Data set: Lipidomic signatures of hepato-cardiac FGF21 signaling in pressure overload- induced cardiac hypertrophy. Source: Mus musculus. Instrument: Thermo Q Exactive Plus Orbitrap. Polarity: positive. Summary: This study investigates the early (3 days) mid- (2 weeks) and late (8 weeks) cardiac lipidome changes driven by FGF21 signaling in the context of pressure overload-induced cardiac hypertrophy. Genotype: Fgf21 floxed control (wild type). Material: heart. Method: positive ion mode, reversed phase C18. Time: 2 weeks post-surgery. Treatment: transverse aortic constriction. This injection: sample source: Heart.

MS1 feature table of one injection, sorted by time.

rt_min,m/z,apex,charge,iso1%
14.76,432.2589,9.0e4,-,-
14.80,1488.9875,1.4e6,1,86
14.80,1471.9608,1.2e6,1,84
14.80,169.0856,1.1e6,-,-
14.80,388.2552,9.0e5,-,-
14.80,839.6468,9.0e5,-,-
14.80,590.4269,6.4e5,-,-
14.80,258.2787,2.3e5,-,-
14.80,318.3150,2.3e5,-,-
14.80,782.5688,2.1e5,-,-
14.80,697.5190,2.1e5,-,-
14.80,300.1436,2.1e5,-,-
14.80,450.3060,2.0e5,-,-
14.80,816.6474,2.0e5,-,-
14.80,176.1280,1.9e5,-,-
14.80,290.1590,1.8e5,-,-
14.80,275.2766,1.7e5,-,-
14.83,788.6748,1.1e6,1,44
14.83,665.5132,5.1e5,1,35
14.83,612.5569,4.1e5,-,-
14.83,898.7277,3.4e5,-,-
14.83,165.0906,2.0e5,-,-
14.83,168.1017,1.2e5,-,-
14.86,890.7801,2.5e5,-,-
14.86,886.7254,2.2e5,-,-
14.86,193.1222,1.0e5,-,-
14.90,695.5028,1.6e6,-,-
14.90,814.6901,1.2e6,-,-
14.90,914.7224,4.7e5,1,75
14.90,682.5395,3.0e5,-,-
14.90,487.3925,2.8e5,-,-
14.90,856.7370,2.0e5,-,-
14.90,734.5683,1.7e5,-,-
14.90,932.8280,1.4e5,-,-
14.90,492.3163,9.9e4,-,-
14.90,732.6168,9.7e4,-,-
14.90,348.2007,7.9e4,-,-
14.93,547.4714,1.5e6,-,-
14.93,1414.9725,1.4e6,1,88
14.93,864.7066,1.1e6,1,57
14.93,1397.9469,9.3e5,1,92
14.93,651.5237,6.4e5,-,-
14.93,794.6437,3.9e5,-,-
14.93,787.6033,1.7e5,-,-
14.93,811.6029,1.4e5,-,-
14.93,336.2004,1.0e5,-,-
14.93,420.2581,9.4e4,-,-
14.97,1008.8008,1.2e6,1,75
14.97,1443.9982,9.6e5,-,-
14.97,941.7189,6.6e5,-,-
14.97,830.5683,1.3e5,-,-
15.00,890.7216,1.8e6,1,71
15.00,833.4716,8.3e5,1,36
15.00,1058.8149,6.8e5,1,72
15.00,1084.8305,6.4e5,-,-
15.00,850.4980,5.2e5,1,31
15.00,1070.8124,4.1e5,1,75
15.00,851.4819,4.0e5,-,-
15.00,866.7792,1.6e5,-,-
15.00,183.1012,1.6e5,-,-
15.00,153.0907,1.6e5,-,-
15.00,334.1849,1.5e5,-,-
15.00,167.1063,8.0e4,-,-
15.04,634.5391,9.7e5,1,42
15.04,916.7142,8.4e5,1,63
15.04,958.7847,8.2e5,-,-
15.04,982.7834,6.3e5,-,-
15.04,874.7250,4.0e5,1,58
15.04,888.7634,2.4e5,-,-
15.04,892.7948,2.3e5,1,53
15.04,900.7404,1.9e5,-,-
15.04,842.7116,1.7e5,-,-
15.04,914.7791,1.5e5,-,-
15.07,1026.8464,1.8e6,1,69
15.07,983.7820,9.1e5,-,-
15.07,712.6440,8.2e5,-,-
15.07,675.5345,4.7e5,1,42
15.07,561.4872,1.8e5,-,-
15.07,704.5156,1.4e5,-,-
15.07,748.5405,1.3e5,-,-
15.11,587.5030,8.0e5,-,-
15.11,634.4516,9.8e4,-,-
15.14,1060.8312,9.2e5,1,80
15.14,832.7383,9.1e5,-,-
15.14,673.5181,6.6e5,-,-
15.14,908.7692,6.0e5,-,-
15.14,651.5353,5.7e5,-,-
15.14,828.7067,1.9e5,-,-
15.14,390.2840,1.2e5,-,-
15.18,858.7535,1.7e6,1,64
15.18,886.7839,1.4e6,1,66
15.18,1416.9877,1.1e6,1,85
15.18,547.4713,8.5e5,-,-
15.18,1088.8622,6.6e5,-,-
15.18,901.8039,4.3e5,-,-
15.18,872.7670,3.9e5,-,-
15.18,880.7375,2.8e5,-,-
15.18,226.1798,1.7e5,-,-
15.18,246.2421,1.2e5,-,-
15.18,432.2794,1.0e5,-,-
15.22,1474.9744,1.5e6,-,-
15.22,959.7830,9.2e5,-,-
15.22,955.7564,8.4e5,-,-
15.22,954.7529,8.1e5,-,-
15.22,930.7531,5.6e5,1,66
15.22,619.5291,4.1e5,-,-
15.22,867.7057,3.8e5,-,-
15.25,854.7223,1.5e6,1,49
15.25,1009.7952,1.2e6,-,-
15.25,926.8168,7.3e5,-,-
15.25,1050.8441,7.1e5,1,91
15.25,980.7689,5.9e5,1,82
15.25,904.7378,4.4e5,1,59
15.25,1072.8283,2.4e5,-,-
15.28,869.7230,1.6e6,-,-
15.28,976.8308,1.6e6,-,-
15.28,952.8304,1.6e6,1,62
15.28,942.7290,1.3e6,-,-
15.28,909.7691,6.1e5,-,-
15.28,878.7232,5.1e5,-,-
15.28,778.6908,4.0e5,-,-
15.28,636.5558,2.5e5,-,-
15.32,950.8159,1.6e6,1,56
15.32,1020.7730,7.2e5,1,78
15.32,1439.9910,3.6e5,-,-
15.32,1090.8759,3.0e5,-,-
15.36,1466.0065,7.7e5,-,-
15.36,830.7232,6.0e5,1,59
15.36,1000.8057,5.7e5,-,-
15.36,1200.8924,5.6e5,-,-
15.36,267.1582,1.1e5,-,-
15.39,1064.8627,1.8e6,1,82
15.39,399.2517,1.5e6,-,-
15.39,1078.8784,1.4e6,1,78
15.39,910.7580,1.4e6,-,-
15.39,1062.2847,1.4e6,2,72
15.39,937.7830,1.3e6,-,-
15.39,708.1924,1.2e6,-,-
15.39,1046.8157,1.2e6,1,73
15.39,1483.0330,1.2e6,1,82
15.39,615.5337,8.9e5,1,40
15.39,956.7689,6.3e5,1,64
15.39,1226.9081,3.7e5,1,111
15.42,856.7387,1.7e6,1,58
15.42,614.1328,1.4e6,-,-
15.42,1419.0043,4.9e5,1,84
15.42,804.7075,3.5e5,-,-
15.46,1002.8458,1.7e6,-,-
15.46,876.8020,1.4e6,-,-
15.46,604.5376,1.3e6,-,-
15.46,339.2884,4.5e5,-,-
15.46,1401.9784,3.0e5,-,-
15.46,1002.8181,2.6e5,-,-
15.49,1066.8776,1.8e6,1,72
15.49,779.6097,1.6e6,-,-
15.49,962.7921,1.5e6,-,-
15.49,1080.8935,1.0e6,1,77
15.49,1025.8356,8.0e5,-,-
15.49,385.2727,4.2e5,-,-
15.49,515.5373,1.4e5,-,-
15.53,1041.8661,1.7e6,-,-
15.53,1028.8632,1.3e6,-,-
15.53,958.7849,9.4e5,1,65
15.53,942.8121,6.0e5,-,-
15.53,430.2791,1.4e5,-,-
15.56,386.2528,2.0e5,-,-
15.56,246.2421,1.8e5,-,-
15.56,754.6919,1.8e5,-,-
15.59,994.8415,1.3e6,1,82
15.59,880.7454,9.2e5,-,-
15.59,875.7094,7.8e5,-,-
15.59,615.5340,7.4e5,-,-
15.59,953.8082,6.0e5,-,-
15.59,1485.0488,5.5e5,-,-
15.59,780.7068,4.3e5,1,45
15.59,926.7818,3.8e5,-,-
15.59,1487.0576,3.0e5,-,-
15.59,1049.8336,2.8e5,-,-
15.59,488.3208,1.5e5,-,-
15.59,487.5058,1.4e5,-,-
15.59,183.1012,1.3e5,-,-
15.63,806.7232,1.5e6,1,53
15.63,1030.8509,1.4e6,1,70
15.63,186.0579,1.0e6,-,-
15.63,1044.8574,7.1e5,1,77
15.63,1056.8342,6.8e5,1,90
15.63,378.2481,2.1e5,-,-
15.63,392.2637,1.9e5,-,-
15.66,1042.8783,1.5e6,1,81
15.66,1421.0193,1.3e6,1,73
15.66,1403.9944,8.0e5,1,82
15.66,984.7993,6.0e5,-,-
15.66,1228.9232,4.9e5,1,96
15.66,977.7557,3.2e5,-,-
15.66,394.3519,1.5e5,-,-
15.70,1457.0262,1.7e6,1,53
15.70,1056.8935,1.5e6,1,68
15.70,927.8204,1.4e6,-,-
15.70,1038.8475,1.4e6,1,73
15.70,1483.0413,1.2e6,1,50
15.70,630.5531,9.3e5,-,-
15.70,1022.7898,9.0e5,-,-
15.70,1067.8825,6.8e5,1,71
15.70,502.3162,6.7e5,1,33
15.70,504.3523,1.5e5,-,-
15.70,502.3362,1.5e5,-,-
15.70,704.5151,1.5e5,-,-
15.73,1018.8483,1.1e6,-,-
15.73,1032.8656,8.0e5,-,-
15.73,1007.8540,7.7e5,-,-
15.73,1046.8718,3.4e5,-,-
15.73,420.2952,2.5e5,-,-
15.73,464.3210,1.8e5,-,-
15.73,458.3103,1.6e5,-,-
15.77,927.7402,1.7e6,1,59
15.77,998.7886,1.7e6,1,71
15.77,964.8075,1.6e6,1,66
15.77,934.7603,1.0e6,-,-
15.77,1083.9129,3.2e5,-,-
15.77,1003.7703,2.4e5,-,-
15.77,570.4571,1.3e5,-,-
15.80,930.8213,1.6e6,-,-
15.80,549.4868,1.1e6,-,-
15.80,1024.8029,3.4e5,1,88
15.80,227.1751,1.5e5,-,-
15.80,228.1952,1.5e5,-,-
15.80,518.3316,1.4e5,-,-
15.83,366.2476,1.8e5,-,-
15.86,651.5344,1.4e6,-,-
15.86,939.7874,1.3e6,-,-
15.86,905.7491,1.1e6,-,-
15.86,954.8187,8.4e5,-,-
15.86,302.3045,3.3e5,-,-
15.86,158.1535,3.2e5,-,-
15.86,290.2680,3.2e5,-,-
15.86,318.1902,2.8e5,-,-
15.86,432.2371,1.8e5,-,-
15.86,179.1065,1.5e5,-,-
15.86,341.3041,1.2e5,-,-
15.89,901.7257,1.2e6,-,-
15.89,1423.0351,1.0e6,1,74
15.89,1019.8514,7.9e5,1,93
15.89,1406.0083,6.5e5,1,84
15.89,396.3315,3.1e5,-,-
15.89,434.2738,2.6e5,-,-
15.89,390.2481,2.0e5,-,-
15.93,1058.9094,1.8e6,1,85
15.93,782.7235,1.2e6,1,39
15.93,979.7705,1.0e6,1,74
15.93,989.8299,8.4e5,-,-
15.93,861.7547,3.7e5,-,-
15.93,1476.0685,2.7e5,-,-
15.93,394.2795,2.0e5,-,-
15.93,404.2999,1.3e5,-,-
15.96,886.7666,1.1e6,-,-
15.96,1070.9089,2.9e5,1,67
15.96,430.3156,1.6e5,-,-
16.00,929.7557,1.7e6,1,64
16.00,955.7706,1.5e6,1,70
16.00,966.8228,1.4e6,-,-
16.00,1050.8464,7.6e5,-,-
16.00,1008.8659,6.5e5,1,72
16.00,995.8548,6.1e5,-,-
16.00,1022.8731,3.9e5,1,77
16.00,416.2639,1.9e5,-,-
16.03,1046.9095,1.8e6,1,70
16.03,1060.9242,1.2e6,-,-
16.03,936.7763,1.0e6,1,59
16.03,981.7867,9.3e5,-,-
16.03,910.7620,4.9e5,-,-
16.07,864.7818,1.8e6,-,-
16.07,839.7898,1.6e6,-,-
16.07,880.8324,1.5e6,1,61
16.07,932.8371,1.4e6,-,-
16.07,988.8309,1.0e6,-,-
16.07,163.0750,1.2e5,-,-
16.10,274.2732,1.1e6,-,-
16.10,974.8623,6.3e5,-,-
16.10,167.1175,4.0e5,-,-
16.10,1053.8661,3.8e5,-,-
16.10,330.3357,3.4e5,-,-
16.10,358.3671,3.0e5,-,-
16.10,422.2741,2.5e5,-,-
16.10,420.2584,1.9e5,-,-
16.10,246.2421,1.8e5,-,-
16.10,446.2741,1.4e5,-,-
16.10,152.0703,1.4e5,-,-
16.10,184.1805,1.4e5,-,-
16.13,998.8727,1.7e6,-,-
16.13,883.7739,1.1e6,-,-
16.13,931.8260,6.2e5,-,-
16.13,229.2269,3.6e5,-,-
16.13,313.2729,3.3e5,-,-
16.13,376.2325,2.5e5,-,-
16.13,320.2064,1.7e5,-,-
16.13,364.2322,1.7e5,-,-
16.17,931.7715,1.6e6,1,75
16.17,982.7908,6.2e5,-,-
16.17,1010.8814,5.1e5,1,67
16.17,424.3628,1.9e5,-,-
16.17,778.5897,1.9e5,-,-
16.17,458.3476,1.3e5,-,-
16.20,1002.8214,1.1e6,1,78
16.20,888.7809,9.2e5,-,-
16.20,1045.8980,5.9e5,-,-
16.20,1072.9257,4.8e5,-,-
16.20,400.2690,1.9e5,-,-
16.20,486.3430,1.1e5,-,-
16.24,1028.8626,1.6e6,1,70
16.24,930.8249,7.2e5,-,-
16.24,388.2689,3.8e5,-,-
16.24,448.3261,1.9e5,-,-
16.24,468.3895,1.4e5,-,-
16.24,788.6167,1.0e5,-,-
16.27,1048.9252,1.6e6,1,78
16.27,957.7863,1.3e6,1,63
16.27,1062.9411,1.2e6,1,74
16.27,884.8057,1.2e6,1,63
16.27,984.8072,6.7e5,-,-
16.27,1054.8780,4.5e5,1,82
16.27,374.2532,3.2e5,-,-
16.27,430.2798,1.6e5,-,-
16.31,990.8473,1.4e6,-,-
16.31,563.5394,6.8e5,-,-
16.31,432.2953,3.9e5,-,-
16.34,1016.8631,6.7e5,-,-
16.34,415.2111,5.3e5,-,-
16.34,388.2320,2.2e5,-,-
16.34,366.2480,2.0e5,-,-
16.34,346.2219,1.9e5,-,-
16.34,402.2483,1.8e5,-,-
16.34,530.3687,1.2e5,-,-
16.34,414.3211,1.1e5,-,-
16.37,908.8626,1.6e6,1,67
16.37,934.8518,1.2e6,-,-
16.37,866.7978,6.4e5,-,-
16.37,300.1438,4.1e5,-,-
16.37,239.1484,3.9e5,-,-
16.37,228.1045,3.3e5,-,-
16.37,318.3151,2.9e5,-,-
16.37,362.2164,2.8e5,-,-
16.37,474.2848,2.7e5,-,-
16.37,332.2060,2.7e5,-,-
16.37,275.2767,2.5e5,-,-
16.37,986.8513,2.1e5,-,-
16.37,211.1328,1.9e5,-,-
16.37,352.3048,1.7e5,-,-
16.37,520.3480,1.6e5,-,-
16.37,565.5661,1.6e5,-,-
16.37,496.4207,1.5e5,-,-
16.37,334.1847,1.1e5,-,-
16.40,910.8176,1.4e6,1,61
16.40,1000.8889,1.4e6,1,59
16.40,602.5220,1.2e6,-,-
16.40,933.7867,1.2e6,1,76
16.40,579.5343,1.2e6,-,-
16.40,605.5505,1.1e6,-,-
16.40,970.8547,8.3e5,-,-
16.40,195.1223,2.4e5,-,-
16.40,369.4279,2.2e5,-,-
16.40,348.2375,2.1e5,-,-
16.40,807.5728,1.8e5,-,-
16.40,432.2585,1.8e5,-,-
16.40,341.3044,1.8e5,-,-
16.40,460.2902,1.8e5,-,-
16.40,386.2897,1.3e5,-,-
16.40,492.3165,1.3e5,-,-
16.40,330.2280,1.2e5,-,-
16.40,430.3889,1.0e5,-,-
16.44,978.8232,1.7e6,1,75
16.44,1020.8949,1.3e6,-,-
16.44,1038.9388,1.1e6,1,75
16.44,1074.9411,5.4e5,1,71
16.44,959.8007,5.2e5,1,66
16.44,518.3322,1.3e5,-,-
16.44,492.3530,1.1e5,-,-
16.48,1036.9257,1.3e6,-,-
16.48,1064.9567,7.4e5,1,78
16.51,942.8255,8.0e5,-,-
16.51,985.8183,3.6e5,-,-
16.51,1056.8926,3.4e5,-,-
16.51,1012.8660,3.0e5,-,-
16.51,638.6560,1.2e5,-,-
16.55,886.8227,1.2e6,1,61
16.55,1050.9409,9.5e5,1,68
16.55,1076.9567,4.5e5,-,-
16.58,992.8629,1.2e6,1,69
16.58,1102.9725,1.8e5,-,-
16.58,212.2119,9.7e4,-,-
16.62,988.8980,1.0e6,1,60
16.62,1018.8783,6.2e5,1,68
16.62,360.2381,3.3e5,-,-
16.62,450.3065,2.1e5,-,-
16.62,358.2586,1.9e5,-,-
16.62,428.3005,1.4e5,-,-
16.62,529.4142,1.2e5,-,-
16.62,330.2642,1.1e5,-,-
16.62,760.5857,1.0e5,-,-
16.62,487.3589,9.3e4,-,-
16.65,998.9100,1.8e6,1,77
